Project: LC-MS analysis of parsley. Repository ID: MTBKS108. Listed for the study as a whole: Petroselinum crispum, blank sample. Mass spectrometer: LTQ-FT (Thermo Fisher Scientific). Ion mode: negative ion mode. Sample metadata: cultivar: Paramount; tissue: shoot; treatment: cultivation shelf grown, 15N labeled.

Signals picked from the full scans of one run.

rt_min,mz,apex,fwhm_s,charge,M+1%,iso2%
54.63,835.2302,1.2e5,15,1,36,10
54.67,663.2593,4.5e5,17,1,31,6
54.78,483.2443,6.5e5,19,1,21,2
54.78,437.2391,1.8e5,19,1,19,-
54.95,555.2654,7.3e5,14,1,22,3
55.05,1067.4004,1.3e5,13,1,54,20
55.17,513.1403,6.3e5,26,1,26,-
55.17,577.2868,1.3e5,16,1,28,7
55.20,615.1708,2.2e6,23,1,26,5
55.20,1173.3109,5.4e5,18,1,66,21
55.23,949.3358,4.3e5,15,1,45,13
55.23,745.2356,1.4e5,15,1,37,12
55.34,557.1293,1.0e7,26,1,26,4
55.34,1115.2680,1.9e6,22,1,56,20
55.38,995.3783,3.2e5,15,1,53,16
55.42,1029.2693,3.8e5,17,1,50,19
55.45,471.1296,4.6e5,19,1,23,2
55.45,483.2448,3.2e5,21,1,20,2
55.65,555.2656,3.5e5,15,1,23,3
55.76,633.2494,2.8e5,13,1,33,7
55.83,1249.4300,1.3e5,11,1,67,25
55.87,1015.3475,2.8e5,14,1,49,18
55.94,615.1568,1.5e5,22,-,-,-
55.99,615.1711,3.2e7,21,1,31,5
56.06,1231.3474,1.4e7,15,1,63,21
56.09,1087.3125,8.0e5,15,1,58,23
56.09,1231.2934,2.2e5,19,1,70,24
56.09,557.1134,1.5e5,41,-,-,-
56.09,472.1335,1.2e5,34,-,-,-
56.09,615.1882,1.2e5,25,-,-,-
56.15,1029.2710,1.2e6,21,1,52,16
56.19,1173.3076,2.2e7,12,1,61,21
56.25,558.1223,1.5e5,35,-,-,-
56.25,516.9771,1.5e5,43,-,-,-
56.25,561.1997,1.3e5,43,-,-,-
56.29,750.2109,1.8e5,39,-,-,-
56.29,562.0762,1.6e5,43,-,-,-
56.29,748.6501,1.4e5,37,-,-,-
56.29,1127.6506,1.2e5,41,-,-,-
56.32,557.1299,4.0e7,37,-,-,-
56.32,513.1408,2.5e6,37,1,25,-
56.32,559.1368,1.4e6,39,1,16,2
56.32,469.1509,1.2e5,47,-,-,-
56.36,1394.8462,9.0e5,29,2,85,-
56.36,223.0607,1.5e5,13,-,-,-
56.40,843.1052,2.0e5,46,-,-,-
56.40,964.8363,1.9e5,43,-,-,-
56.40,517.7208,1.8e5,46,-,-,-
56.40,962.2562,1.7e5,39,-,-,-
56.44,557.1434,2.0e5,33,-,-,-
56.44,967.4300,1.5e5,41,-,-,-
56.44,677.0263,1.3e5,43,-,-,-
56.48,1115.2659,7.0e7,27,1,60,23
56.48,562.9554,1.8e5,46,-,-,-
56.48,614.7440,1.8e5,43,-,-,-
56.48,519.2146,1.7e5,48,1,29,-
56.48,747.0959,1.4e5,46,-,-,-
56.52,1115.7736,6.9e5,21,1,29,-
56.52,1394.3447,5.9e5,25,-,-,-
56.52,836.2016,3.9e5,27,2,90,-
56.52,1115.1689,2.7e5,23,-,-,-
56.52,612.6508,1.7e5,39,-,-,-
56.52,1124.1285,1.5e5,35,-,-,-
56.52,1120.6281,1.5e5,39,-,-,-
56.52,959.6901,1.4e5,41,-,-,-
56.52,223.0607,1.4e5,12,-,-,-
56.56,1396.3499,2.4e5,27,-,-,-
56.60,837.2048,1.8e5,29,-,-,-
56.80,1191.3887,3.3e5,16,1,56,20
56.84,633.2501,2.1e5,16,1,33,5
56.84,1029.2695,1.6e5,19,-,-,-
57.01,471.1294,5.7e5,19,-,-,-
57.05,831.2345,5.9e5,16,1,37,9
57.20,1189.2693,1.3e5,17,1,57,23
57.73,615.1713,2.4e5,26,1,29,5
57.96,471.1289,2.4e6,21,1,20,2
57.96,943.2662,5.2e5,16,1,53,15
58.19,577.2290,1.6e5,15,1,29,4
58.22,733.1968,6.6e5,15,1,31,6
58.22,689.2080,1.4e5,15,1,32,6
58.29,665.2748,5.6e5,16,1,31,5
58.68,615.1707,9.1e5,23,1,26,4
59.17,647.2642,5.6e5,15,1,33,6
59.28,513.1399,3.1e5,27,1,23,2
59.32,557.1291,1.4e6,27,1,24,3
59.78,1115.2675,2.0e5,63,1,56,21
60.21,647.2644,6.8e6,17,1,34,5
60.21,646.2675,6.3e5,17,-,-,-
60.25,1295.5414,6.6e5,14,1,74,29
60.25,1294.5447,1.4e5,14,-,-,-
60.57,807.4015,1.7e5,14,1,38,9
60.57,405.2129,1.2e5,17,1,18,-
61.11,933.3390,1.5e5,20,1,47,12
61.41,855.3859,1.6e5,15,1,38,10
61.83,329.2331,1.2e5,42,1,17,2
65.07,693.3324,1.3e6,15,1,30,5
65.36,645.2482,7.1e5,17,1,31,5
68.76,695.3479,1.8e5,16,1,31,5
71.61,721.3636,4.4e6,18,1,36,8
71.61,675.3593,4.2e5,18,1,32,6
72.76,485.2757,1.6e5,16,1,26,2
72.79,531.2802,3.8e6,18,1,26,3
72.90,737.3536,2.0e5,14,1,40,10
72.98,721.3644,2.9e5,18,1,36,7
73.02,252.0746,2.4e5,12,-,-,-
73.06,251.0711,2.0e6,9,1,13,-
73.14,251.0711,2.2e6,26,1,12,1
73.14,503.1496,7.3e5,21,1,30,5
73.41,251.0712,4.5e5,14,-,-,-
73.91,531.2806,1.5e5,20,1,23,3
75.44,727.2375,9.6e5,18,1,38,7
75.83,723.3792,1.2e6,18,1,34,6
76.96,505.2803,1.5e5,28,1,28,4
77.34,723.3797,1.2e5,21,1,28,7
77.38,533.2960,5.3e5,18,1,26,2
78.20,563.3114,1.7e5,23,1,27,4
78.54,477.2746,4.7e5,20,1,21,2
79.01,699.3795,3.5e6,18,1,34,7
79.01,653.3748,3.1e5,20,1,29,5
79.91,477.2746,7.7e5,18,1,19,1
80.51,559.3115,7.8e5,18,1,26,3
80.82,699.3789,3.8e5,18,1,26,5
81.81,709.2275,1.6e5,18,1,37,9
82.49,431.2432,1.3e6,24,1,20,2
82.90,565.3268,6.7e5,25,1,25,3
83.31,431.2434,2.7e5,27,1,23,3
84.29,453.2747,5.9e5,23,1,19,1
84.71,565.3268,1.3e6,33,1,23,2
85.63,561.3274,2.0e5,21,1,27,4
88.66,685.3792,1.6e5,24,1,31,6
89.98,393.2080,1.3e5,47,-,-,-
93.49,541.3269,5.0e5,70,1,22,-
93.91,513.3065,2.4e5,21,1,24,3
94.48,679.4053,4.9e5,34,1,36,6
94.61,725.4106,4.8e5,37,1,38,7
95.23,737.4106,1.7e5,16,1,35,7
98.89,919.5190,6.0e5,26,1,53,14
100.32,753.4430,1.3e5,17,1,37,8
100.60,271.2278,1.8e5,14,1,13,-
100.60,480.9703,1.2e5,34,1,10,-
100.68,544.9661,3.1e5,34,1,9,1
101.24,807.4891,3.8e5,12,1,46,11
101.78,725.4634,1.5e5,24,1,40,9
101.90,807.4894,2.8e5,14,1,47,10
101.98,491.3225,2.1e5,12,1,21,2
101.98,481.2939,1.4e5,12,1,27,29
102.10,563.3226,1.5e5,12,1,29,5
102.22,847.4998,3.1e5,24,1,52,-
102.46,609.2284,1.8e5,12,1,35,6
102.54,453.2709,1.6e5,195,1,16,6
103.91,945.6249,1.2e5,17,2,139,-
104.35,953.5468,2.5e6,26,1,54,16
104.44,943.5186,3.5e5,31,1,50,27
104.95,763.4627,3.5e5,10,1,41,-
